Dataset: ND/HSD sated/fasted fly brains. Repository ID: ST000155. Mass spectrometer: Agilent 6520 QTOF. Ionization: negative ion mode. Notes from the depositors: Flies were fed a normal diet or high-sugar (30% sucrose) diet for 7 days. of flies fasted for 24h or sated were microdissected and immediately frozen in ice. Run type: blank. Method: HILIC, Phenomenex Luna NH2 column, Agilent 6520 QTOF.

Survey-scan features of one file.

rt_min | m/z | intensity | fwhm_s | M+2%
24.84 | 275.879 | 1.0e3 | 19 | -
24.84 | 364.892 | 8.3e2 | 6 | -
24.85 | 516.810 | 9.8e2 | 12 | -
24.85 | 313.905 | 8.2e2 | 11 | -
24.85 | 561.815 | 7.7e2 | 43 | -
24.85 | 381.905 | 7.5e2 | 15 | -
24.85 | 372.966 | 6.9e2 | 11 | -
24.85 | 400.859 | 6.3e2 | 5 | -
24.85 | 603.815 | 5.8e2 | 40 | -
24.87 | 337.063 | 8.9e2 | 30 | -
24.87 | 343.993 | 7.8e2 | 14 | -
24.87 | 422.862 | 7.0e2 | 21 | -
24.87 | 408.873 | 6.5e2 | 25 | -
24.89 | 390.866 | 9.3e2 | 13 | -
24.89 | 171.139 | 7.9e2 | 37 | -
24.89 | 804.766 | 7.8e2 | 114 | -
24.89 | 593.784 | 6.3e2 | 7 | -
24.90 | 252.924 | 1.3e3 | 32 | -
24.90 | 319.889 | 7.9e2 | 5 | -
24.90 | 674.784 | 5.5e2 | 12 | -
24.92 | 235.920 | 9.4e2 | 28 | -
24.92 | 613.792 | 6.4e2 | 5 | -
24.92 | 659.790 | 6.0e2 | 69 | -
24.92 | 890.727 | 5.9e2 | 27 | -
24.94 | 733.768 | 7.5e2 | 18 | -
24.94 | 330.995 | 7.2e2 | 14 | -
24.95 | 400.864 | 7.3e2 | 6 | -
24.95 | 320.887 | 7.2e2 | 23 | -
24.95 | 562.846 | 6.7e2 | 10 | -
24.97 | 340.894 | 8.6e2 | 46 | -
24.97 | 672.753 | 8.0e2 | 40 | -
24.97 | 435.084 | 6.4e2 | 38 | -
24.99 | 317.891 | 9.2e2 | 33 | -
24.99 | 702.799 | 6.6e2 | 9 | -
24.99 | 484.877 | 5.6e2 | 26 | -
25.00 | 595.799 | 1.1e3 | 11 | -
25.00 | 348.854 | 8.6e2 | 18 | -
25.00 | 373.861 | 7.7e2 | 18 | -
25.02 | 516.816 | 9.9e2 | 9 | -
25.02 | 726.791 | 7.9e2 | 38 | -
